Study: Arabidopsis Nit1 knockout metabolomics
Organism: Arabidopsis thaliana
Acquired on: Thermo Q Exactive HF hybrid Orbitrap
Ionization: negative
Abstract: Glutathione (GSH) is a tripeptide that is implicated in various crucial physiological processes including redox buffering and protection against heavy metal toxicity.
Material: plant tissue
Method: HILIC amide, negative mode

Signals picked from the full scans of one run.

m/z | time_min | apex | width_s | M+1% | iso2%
296.135 | 7.61 | 4.8e5 | 3 | - | -
341.109 | 7.61 | 4.0e5 | 4 | - | -
201.001 | 7.61 | 3.1e5 | 4 | - | -
237.061 | 7.61 | 2.8e5 | 4 | - | -
101.023 | 7.62 | 3.3e6 | 6 | - | -
143.034 | 7.62 | 2.2e6 | 2 | 8 | -
243.012 | 7.62 | 1.5e6 | 5 | - | -
309.113 | 7.62 | 1.5e6 | 5 | 15 | -
131.034 | 7.62 | 1.4e6 | 5 | - | -
294.120 | 7.62 | 1.3e6 | 2 | 14 | -
99.008 | 7.62 | 1.2e6 | 7 | - | -
182.990 | 7.62 | 8.8e5 | 6 | - | -
134.016 | 7.62 | 6.5e5 | 2 | - | -
326.110 | 7.62 | 4.8e5 | 2 | - | -
95.013 | 7.62 | 3.8e5 | 4 | - | -
73.028 | 7.62 | 3.0e5 | 4 | - | -
114.027 | 7.62 | 3.0e5 | 4 | - | -
162.048 | 7.62 | 2.8e5 | 5 | - | -
329.109 | 7.62 | 2.7e6 | 3 | 16 | -
285.083 | 7.62 | 2.0e6 | 2 | - | -
308.099 | 7.62 | 1.8e6 | 3 | 16 | -
168.033 | 7.62 | 1.6e6 | 3 | - | -
221.049 | 7.62 | 1.6e6 | 3 | - | -
106.980 | 7.62 | 1.4e6 | 5 | - | -
223.028 | 7.62 | 9.2e5 | 5 | 5 | -
422.026 | 7.63 | 4.0e6 | 6 | 13 | 11
323.135 | 7.63 | 2.7e6 | 5 | 12 | -
122.024 | 7.63 | 1.1e6 | 2 | - | -
116.071 | 7.63 | 1.1e6 | 8 | - | -
146.045 | 7.63 | 9.1e5 | 3 | - | -
359.120 | 7.63 | 8.7e5 | 2 | - | -
133.066 | 7.63 | 8.7e5 | 5 | - | -
195.033 | 7.63 | 7.7e5 | 7 | - | -
242.052 | 7.63 | 6.5e5 | 2 | - | -
304.068 | 7.63 | 4.6e5 | 5 | - | -
297.046 | 7.63 | 4.5e5 | 1 | - | -
447.172 | 7.63 | 3.8e5 | 2 | - | -
323.062 | 7.63 | 3.5e5 | 2 | - | -
109.010 | 7.63 | 3.4e5 | 5 | - | -
129.018 | 7.64 | 4.7e6 | 2 | - | -
172.097 | 7.64 | 2.3e6 | 5 | 12 | -
167.020 | 7.64 | 1.0e6 | 5 | - | -
357.083 | 7.64 | 6.4e5 | 4 | - | -
142.050 | 7.64 | 6.3e5 | 3 | - | -
216.051 | 7.64 | 3.5e5 | 4 | - | -
158.081 | 7.64 | 3.5e5 | 4 | - | -
361.067 | 7.64 | 3.0e5 | 3 | - | -
189.076 | 7.65 | 5.2e5 | 3 | - | -
238.036 | 7.66 | 3.1e6 | 3 | 12 | -
351.057 | 7.66 | 3.0e6 | 3 | - | -
61.987 | 7.66 | 2.9e6 | 4 | - | -
85.028 | 7.66 | 1.9e6 | 4 | - | -
114.055 | 7.66 | 1.7e6 | 6 | - | -
355.088 | 7.66 | 1.2e6 | 3 | - | -
111.008 | 7.66 | 1.1e6 | 3 | - | -
295.067 | 7.66 | 1.1e6 | 4 | - | -
219.051 | 7.66 | 4.6e5 | 3 | - | -
369.067 | 7.66 | 3.7e5 | 2 | - | -
132.592 | 7.66 | 3.5e5 | 2 | - | -
172.230 | 7.66 | 3.2e5 | 3 | - | -
177.887 | 7.66 | 3.0e5 | 4 | - | -
119.034 | 7.67 | 3.6e6 | 3 | - | -
87.007 | 7.67 | 3.5e6 | 5 | 3 | -
175.031 | 7.67 | 1.9e6 | 3 | - | -
91.002 | 7.67 | 1.7e6 | 14 | - | -
174.983 | 7.67 | 1.6e6 | 3 | - | -
175.068 | 7.67 | 1.4e6 | 4 | - | -
193.035 | 7.67 | 7.9e5 | 5 | - | -
339.093 | 7.67 | 7.6e5 | 4 | - | -
361.055 | 7.67 | 5.7e5 | 2 | - | -
174.389 | 7.67 | 3.9e5 | 4 | - | -
144.065 | 7.67 | 3.5e5 | 5 | - | -
175.663 | 7.67 | 3.0e5 | 4 | - | -
320.062 | 7.67 | 3.0e5 | 4 | - | -
133.436 | 7.67 | 3.0e5 | 3 | - | -
114.027 | 7.67 | 2.8e5 | 2 | - | -
242.052 | 7.68 | 1.2e6 | 2 | - | -
215.032 | 7.68 | 5.0e5 | 2 | - | -
238.020 | 7.68 | 3.9e5 | 3 | - | -
119.034 | 7.68 | 4.0e6 | 4 | - | -
359.120 | 7.68 | 3.9e6 | 2 | - | -
185.021 | 7.68 | 3.0e6 | 2 | - | -
209.066 | 7.68 | 3.0e6 | 3 | - | -
315.093 | 7.68 | 1.9e6 | 2 | - | -
146.965 | 7.68 | 1.4e6 | 2 | - | -
467.167 | 7.68 | 1.2e6 | 2 | 21 | -
177.040 | 7.68 | 1.2e6 | 5 | - | -
245.043 | 7.68 | 1.2e6 | 3 | - | -
234.023 | 7.68 | 1.1e6 | 3 | - | -
341.073 | 7.68 | 1.1e6 | 2 | - | -
389.130 | 7.68 | 9.3e5 | 2 | - | -
233.080 | 7.68 | 9.2e5 | 2 | 38 | -
254.015 | 7.68 | 7.0e5 | 3 | - | -
360.114 | 7.68 | 7.0e5 | 2 | - | -
260.002 | 7.68 | 6.6e5 | 2 | - | -
193.071 | 7.68 | 5.7e5 | 6 | - | -
189.996 | 7.68 | 4.8e5 | 1 | - | -
338.109 | 7.68 | 4.6e5 | 1 | - | -
144.029 | 7.68 | 4.3e5 | 3 | - | -
373.136 | 7.68 | 4.0e5 | 2 | - | -
351.156 | 7.68 | 4.0e5 | 3 | - | -
447.172 | 7.68 | 3.9e5 | 1 | - | -
247.040 | 7.68 | 3.4e5 | 2 | - | -
403.146 | 7.68 | 3.2e5 | 4 | - | -
395.096 | 7.68 | 2.8e5 | 2 | - | -
299.098 | 7.69 | 1.4e6 | 3 | 7 | -
162.040 | 7.69 | 1.4e6 | 2 | - | -
302.073 | 7.69 | 1.2e6 | 3 | 6 | -
253.093 | 7.69 | 5.1e5 | 3 | - | -
316.088 | 7.69 | 3.2e5 | 2 | - | -
239.059 | 7.71 | 8.0e5 | 5 | - | -
267.055 | 7.71 | 5.2e5 | 4 | - | -
205.071 | 7.71 | 3.1e5 | 8 | - | -
382.101 | 7.71 | 6.6e5 | 2 | - | -
89.023 | 7.72 | 1.7e6 | 4 | - | -
132.066 | 7.72 | 8.2e5 | 2 | 9 | -
309.119 | 7.73 | 1.5e6 | 5 | 14 | -
217.991 | 7.73 | 1.1e6 | 6 | 7 | -
112.984 | 7.73 | 1.1e6 | 5 | - | -
500.141 | 7.73 | 3.2e5 | 2 | 30 | -
154.998 | 7.74 | 1.4e6 | 5 | 6 | -
133.007 | 7.74 | 9.4e5 | 12 | - | -
215.019 | 7.74 | 8.7e5 | 4 | 8 | -
289.018 | 7.74 | 5.6e5 | 6 | - | -
277.020 | 7.74 | 5.4e5 | 4 | 10 | -
260.024 | 7.75 | 6.3e5 | 2 | 20 | -
295.031 | 7.75 | 3.2e5 | 4 | - | -
119.034 | 7.76 | 1.3e6 | 3 | - | -
89.023 | 7.76 | 1.3e6 | 7 | - | -
105.018 | 7.76 | 1.1e6 | 3 | - | -
175.035 | 7.76 | 4.6e5 | 2 | - | -
259.010 | 7.76 | 4.3e5 | 4 | 5 | -
217.035 | 7.76 | 3.3e5 | 9 | - | -
199.024 | 7.77 | 8.1e5 | 2 | - | -
155.034 | 7.77 | 5.8e5 | 2 | - | -
132.984 | 7.77 | 5.0e5 | 5 | - | -
103.002 | 7.78 | 1.3e6 | 2 | - | -
88.039 | 7.78 | 1.3e6 | 1 | - | -
75.007 | 7.78 | 3.9e5 | 3 | - | -
61.987 | 7.79 | 3.6e6 | 6 | - | -
174.040 | 7.79 | 1.3e6 | 2 | - | -
349.089 | 7.79 | 9.5e5 | 2 | - | -
380.084 | 7.79 | 7.1e5 | 2 | - | -
305.052 | 7.79 | 6.2e5 | 2 | - | -
237.044 | 7.79 | 6.1e5 | 7 | - | -
411.078 | 7.79 | 4.5e5 | 3 | 17 | -
433.060 | 7.79 | 3.0e5 | 2 | 18 | -
294.062 | 7.79 | 3.0e5 | 2 | - | -
103.002 | 7.80 | 1.1e6 | 5 | - | -
252.055 | 7.81 | 8.6e5 | 3 | 9 | 6
101.023 | 7.82 | 6.7e5 | 2 | - | -
261.073 | 7.82 | 5.0e5 | 2 | 12 | -
335.062 | 7.82 | 3.7e5 | 6 | 12 | -
416.069 | 7.82 | 3.5e5 | 4 | 17 | -
343.125 | 7.83 | 9.3e5 | 3 | 15 | -
297.119 | 7.83 | 5.4e5 | 5 | 12 | -
360.115 | 7.83 | 5.0e5 | 3 | 15 | -
409.135 | 7.83 | 4.1e5 | 3 | 21 | -
247.057 | 7.83 | 3.4e5 | 2 | - | -
162.022 | 7.83 | 3.3e5 | 2 | - | -
321.083 | 7.83 | 3.0e5 | 2 | - | -
270.098 | 7.83 | 2.8e5 | 2 | - | -
61.987 | 7.84 | 3.2e6 | 2 | - | -
314.088 | 7.84 | 4.1e5 | 2 | 20 | -
282.029 | 7.85 | 4.5e5 | 2 | - | -
225.004 | 7.85 | 1.8e6 | 22 | - | -
193.035 | 7.85 | 6.2e5 | 3 | 4 | -
159.077 | 7.85 | 5.5e5 | 3 | - | -
213.078 | 7.86 | 3.5e5 | 6 | - | -
175.060 | 7.87 | 4.4e6 | 4 | 7 | -
191.055 | 7.87 | 3.0e6 | 5 | 8 | 1
173.008 | 7.87 | 2.1e6 | 2 | 8 | -
114.055 | 7.87 | 4.0e5 | 25 | - | -
174.040 | 7.88 | 3.8e6 | 3 | 6 | -
179.001 | 7.88 | 3.5e6 | 8 | 5 | 5
133.049 | 7.88 | 2.5e6 | 3 | 6 | -
353.099 | 7.88 | 8.6e5 | 2 | 18 | -
506.152 | 7.88 | 6.3e5 | 2 | 23 | -
594.168 | 7.88 | 4.1e5 | 2 | 19 | -
115.039 | 7.88 | 4.0e5 | 3 | - | -
523.142 | 7.88 | 3.7e5 | 2 | 23 | -
133.020 | 7.89 | 6.2e5 | 2 | - | -
210.991 | 7.89 | 3.2e5 | 2 | - | -
61.987 | 7.90 | 3.7e6 | 3 | - | -
337.078 | 7.90 | 1.6e6 | 3 | 13 | -
245.114 | 7.90 | 5.2e5 | 2 | - | -
155.045 | 7.90 | 4.3e5 | 2 | - | -
129.018 | 7.93 | 1.0e6 | 10 | - | -
144.029 | 7.93 | 6.0e5 | 4 | - | -
343.125 | 7.93 | 4.8e5 | 4 | 14 | -
441.123 | 7.93 | 3.1e5 | 4 | - | -
159.077 | 7.94 | 6.0e5 | 3 | - | -
373.100 | 7.94 | 3.6e5 | 3 | - | -
365.070 | 7.94 | 2.7e5 | 5 | - | -
89.023 | 7.95 | 1.6e6 | 7 | - | -
91.002 | 7.95 | 1.9e6 | 18 | - | -
130.050 | 7.95 | 1.3e6 | 1 | - | -
419.141 | 7.96 | 2.8e6 | 4 | 19 | 3
128.034 | 7.96 | 2.1e6 | 8 | - | -
252.055 | 7.96 | 1.6e6 | 2 | 10 | -
